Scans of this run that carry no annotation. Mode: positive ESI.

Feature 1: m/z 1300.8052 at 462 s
342.861 ... 7
488.123 ... 6
545.204 ... 7
555.257 ... 5
557.216 ... 29
558.259 ... 6
618.850 ... 5
634.470 ... 5
639.241 ... 10
640.245 ... 8
647.304 ... 7
661.227 ... 100
662.228 ... 43
663.229 ... 13
667.308 ... 6
677.183 ... 5
968.814 ... 5
1265.409 ... 5

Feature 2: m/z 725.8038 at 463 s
145.108 ... 4
151.914 ... 4
373.426 ... 4
374.301 ... 100
375.307 ... 40
376.314 ... 5
377.309 ... 5
678.210 ... 6

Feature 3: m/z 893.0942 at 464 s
281.095 ... 57
299.105 ... 46
330.113 ... 46
367.134 ... 65
453.162 ... 58
453.196 ... 77
471.181 ... 79
472.182 ... 46
539.209 ... 100
625.242 ... 50
626.264 ... 51
711.281 ... 95
754.308 ... 64
883.371 ... 51
889.346 ... 87
889.874 ... 49
890.424 ... 47
890.853 ... 65

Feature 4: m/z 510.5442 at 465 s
111.043 ... 8
112.045 ... 4
138.970 ... 4
195.000 ... 15
407.351 ... 15
408.348 ... 5
423.344 ... 40
424.346 ... 10
425.344 ... 6
507.302 ... 100
508.307 ... 59
508.570 ... 4

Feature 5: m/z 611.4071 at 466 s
437.196 ... 14
443.241 ... 19
451.216 ... 14
465.196 ... 26
466.195 ... 14
479.203 ... 24
480.208 ... 17
523.198 ... 16
524.245 ... 17
538.222 ... 17
549.251 ... 34
550.251 ... 14
551.227 ... 14
552.238 ... 100
553.237 ... 48
554.247 ... 15
609.268 ... 67
609.427 ... 17

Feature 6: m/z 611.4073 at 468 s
341.202 ... 17
374.295 ... 16
437.193 ... 22
452.224 ... 14
462.204 ... 15
465.182 ... 22
479.200 ... 16
480.211 ... 18
505.213 ... 20
523.223 ... 23
538.210 ... 23
552.238 ... 100
553.236 ... 40
554.248 ... 19
608.974 ... 19
609.268 ... 27
609.398 ... 16
609.457 ... 18

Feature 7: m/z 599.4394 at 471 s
285.242 ... 100
301.152 ... 34
342.239 ... 34
373.189 ... 56
439.346 ... 73
453.223 ... 67
454.244 ... 44
467.259 ... 41
468.206 ... 30
512.225 ... 34
526.256 ... 42
555.354 ... 30
570.249 ... 43
583.384 ... 38
596.346 ... 39
597.275 ... 68
597.385 ... 44
599.442 ... 64

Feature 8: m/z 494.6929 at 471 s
128.998 ... 39
194.207 ... 43
213.139 ... 37
226.952 ... 100
275.125 ... 42
276.063 ... 42
278.256 ... 40
367.197 ... 38
381.208 ... 87
409.202 ... 56
424.218 ... 62
425.220 ... 74
432.045 ... 37
452.236 ... 57
469.258 ... 48
477.309 ... 45
491.349 ... 52
492.345 ... 43

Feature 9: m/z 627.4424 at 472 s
467.237 ... 5
479.240 ... 6
540.276 ... 5
552.269 ... 13
553.274 ... 9
565.280 ... 8
566.278 ... 8
625.301 ... 100

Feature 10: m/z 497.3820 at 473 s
157.020 ... 35
211.125 ... 29
243.286 ... 27
296.187 ... 32
387.279 ... 33
391.200 ... 30
395.224 ... 40
404.683 ... 31
409.196 ... 100
423.214 ... 40
424.227 ... 61
425.284 ... 29
431.759 ... 28
451.241 ... 33
473.434 ... 30
480.426 ... 29
494.561 ... 90
495.573 ... 99

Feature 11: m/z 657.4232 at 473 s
214.906 ... 43
496.245 ... 55
497.216 ... 44
499.225 ... 58
511.238 ... 54
524.241 ... 57
534.236 ... 52
536.234 ... 54
556.225 ... 51
567.256 ... 47
570.247 ... 84
581.239 ... 52
598.234 ... 54
637.511 ... 64
655.273 ... 100
655.404 ... 52
655.495 ... 60
655.524 ... 70

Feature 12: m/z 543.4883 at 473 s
179.109 ... 86
185.097 ... 93
195.017 ... 100
259.146 ... 79
264.158 ... 82
297.095 ... 89
305.032 ... 80
357.271 ... 86
403.747 ... 91
467.281 ... 84
477.413 ... 80
484.201 ... 84
492.180 ... 93
498.495 ... 82
506.994 ... 84
540.260 ... 80
541.289 ... 89
541.365 ... 84

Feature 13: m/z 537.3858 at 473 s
178.091 ... 25
409.235 ... 61
421.191 ... 27
435.213 ... 25
437.234 ... 27
449.195 ... 46
463.214 ... 31
480.211 ... 28
481.251 ... 34
506.900 ... 24
508.215 ... 29
509.254 ... 100
510.257 ... 63
511.255 ... 30
534.815 ... 26
535.227 ... 49
535.282 ... 29
535.342 ... 28

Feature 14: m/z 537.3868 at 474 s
291.196 ... 29
345.353 ... 28
407.217 ... 44
408.204 ... 26
409.243 ... 34
421.197 ... 38
422.207 ... 31
435.179 ... 38
437.232 ... 55
449.196 ... 55
449.357 ... 61
450.193 ... 26
463.208 ... 51
481.253 ... 36
482.277 ... 38
508.211 ... 49
509.254 ... 97
510.255 ... 100

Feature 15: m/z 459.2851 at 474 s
115.056 ... 74
123.117 ... 62
170.079 ... 51
224.049 ... 66
239.053 ... 59
291.110 ... 58
308.195 ... 55
329.156 ... 70
359.155 ... 55
370.747 ... 62
382.754 ... 100
421.829 ... 54
428.384 ... 74
439.213 ... 77
448.708 ... 64
456.357 ... 70
457.245 ... 73
459.286 ... 53

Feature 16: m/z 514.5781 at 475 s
97.102 ... 70
144.082 ... 64
144.103 ... 79
193.188 ... 63
264.938 ... 64
269.106 ... 84
303.089 ... 76
305.905 ... 79
343.127 ... 67
343.193 ... 69
388.659 ... 76
419.702 ... 67
420.371 ... 72
435.214 ... 72
468.900 ... 69
497.492 ... 100
499.424 ... 76
511.439 ... 69

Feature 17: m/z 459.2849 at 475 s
109.025 ... 84
174.028 ... 68
252.252 ... 74
272.708 ... 63
273.185 ... 65
276.153 ... 76
289.927 ... 73
332.148 ... 66
338.155 ... 69
343.238 ... 73
385.250 ... 65
397.868 ... 68
401.269 ... 78
409.272 ... 65
419.336 ... 68
452.036 ... 66
456.875 ... 77
457.355 ... 100

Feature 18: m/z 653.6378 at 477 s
115.091 ... 59
121.061 ... 37
160.145 ... 40
164.112 ... 37
171.035 ... 40
193.102 ... 42
311.112 ... 47
423.246 ... 78
438.274 ... 48
461.266 ... 56
497.321 ... 47
505.222 ... 48
550.253 ... 65
552.220 ... 38
568.266 ... 89
570.263 ... 46
596.255 ... 100
621.528 ... 46

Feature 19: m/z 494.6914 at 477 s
165.021 ... 70
169.017 ... 70
171.082 ... 80
185.072 ... 72
206.019 ... 69
227.142 ... 67
270.313 ... 100
288.919 ... 87
329.882 ... 67
356.171 ... 79
371.123 ... 72
424.251 ... 84
429.163 ... 79
435.281 ... 87
453.153 ... 72
468.887 ... 67
491.294 ... 66
492.494 ... 70

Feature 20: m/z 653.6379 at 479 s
423.241 ... 23
438.280 ... 25
519.240 ... 18
536.247 ... 27
537.214 ... 16
550.250 ... 20
550.325 ... 19
552.241 ... 27
553.240 ... 20
564.235 ... 39
565.238 ... 17
568.253 ... 23
596.251 ... 19
621.523 ... 23
650.465 ... 17
651.243 ... 100
651.975 ... 23
653.634 ... 22

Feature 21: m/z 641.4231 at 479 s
409.018 ... 13
465.230 ... 20
482.234 ... 17
503.196 ... 16
505.223 ... 19
524.235 ... 19
552.232 ... 57
553.243 ... 25
567.220 ... 39
567.280 ... 15
568.221 ... 27
603.446 ... 13
606.270 ... 15
621.512 ... 15
638.303 ... 22
639.242 ... 100
639.314 ... 64
639.629 ... 14

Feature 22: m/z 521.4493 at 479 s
111.045 ... 100
143.083 ... 31
165.001 ... 38
194.999 ... 54
282.147 ... 46
284.152 ... 34
291.195 ... 54
302.148 ... 28
304.369 ... 28
325.384 ... 32
344.193 ... 36
456.909 ... 32
462.297 ... 28
485.214 ... 29
487.302 ... 31
513.146 ... 38
515.994 ... 37
519.425 ... 30

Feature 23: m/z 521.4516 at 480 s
111.043 ... 100
155.067 ... 14
175.109 ... 20
194.998 ... 53
251.026 ... 43
270.316 ... 21
275.895 ... 18
291.117 ... 16
315.221 ... 13
391.752 ... 15
399.732 ... 13
449.776 ... 13
465.271 ... 15
475.134 ... 14
498.496 ... 15
500.853 ... 17
518.121 ... 18
519.862 ... 15

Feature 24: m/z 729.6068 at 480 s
155.070 ... 52
180.109 ... 54
230.124 ... 55
258.187 ... 61
263.118 ... 58
270.980 ... 54
277.106 ... 66
285.247 ... 53
396.290 ... 56
516.411 ... 51
535.415 ... 53
572.190 ... 53
647.003 ... 55
652.434 ... 59
658.164 ... 61
698.393 ... 59
726.476 ... 71
727.441 ... 100

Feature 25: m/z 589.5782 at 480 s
167.072 ... 61
181.168 ... 78
207.174 ... 67
214.172 ... 61
233.058 ... 64
270.315 ... 64
350.266 ... 64
361.202 ... 64
361.678 ... 74
449.801 ... 71
477.114 ... 61
491.131 ... 100
510.671 ... 61
537.184 ... 61
547.165 ... 79
548.178 ... 92
565.174 ... 75
587.508 ... 63

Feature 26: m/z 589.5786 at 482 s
253.097 ... 25
289.172 ... 25
415.421 ... 33
455.431 ... 28
495.923 ... 21
520.461 ... 22
525.945 ... 24
554.293 ... 21
557.507 ... 27
563.140 ... 25
578.977 ... 25
584.929 ... 27
586.422 ... 26
587.015 ... 100
587.416 ... 23
587.523 ... 65
587.839 ... 25
588.023 ... 48

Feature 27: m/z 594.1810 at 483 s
415.412 ... 99
416.418 ... 54
455.948 ... 41
475.958 ... 53
476.455 ... 64
484.465 ... 64
484.975 ... 34
505.468 ... 81
513.984 ... 81
534.990 ... 63
535.487 ... 100
535.996 ... 35
544.015 ... 56
564.510 ... 66
589.428 ... 84
590.435 ... 43
591.350 ... 40
594.174 ... 40

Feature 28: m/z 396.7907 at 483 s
169.159 ... 69
253.736 ... 42
278.831 ... 37
317.302 ... 41
317.798 ... 47
323.337 ... 49
357.998 ... 39
360.237 ... 37
362.997 ... 39
363.350 ... 41
376.674 ... 100
377.012 ... 74
377.343 ... 61
377.680 ... 42
382.350 ... 82
383.017 ... 61
394.345 ... 41
395.270 ... 55

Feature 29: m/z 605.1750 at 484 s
159.913 ... 34
185.140 ... 31
191.048 ... 54
247.212 ... 32
315.272 ... 38
453.398 ... 32
516.464 ... 49
517.957 ... 32
524.973 ... 67
525.484 ... 33
545.978 ... 100
546.483 ... 72
554.496 ... 48
554.997 ... 57
555.496 ... 57
575.493 ... 44
576.501 ... 78
603.405 ... 70

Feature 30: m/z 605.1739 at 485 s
139.148 ... 48
409.347 ... 50
495.458 ... 52
516.461 ... 79
516.957 ... 100
517.466 ... 58
524.976 ... 80
525.473 ... 88
525.979 ... 62
545.979 ... 84
546.482 ... 98
546.987 ... 52
554.495 ... 46
554.995 ... 52
575.502 ... 73
576.000 ... 98
603.404 ... 73
603.438 ... 78

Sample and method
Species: Cyanobacteria
Acquired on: maXis
Preparation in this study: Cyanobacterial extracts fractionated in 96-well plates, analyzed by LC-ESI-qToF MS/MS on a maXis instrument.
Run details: method: LC-ESI-qToF MS/MS, maXis
Title: Cyanobacteria
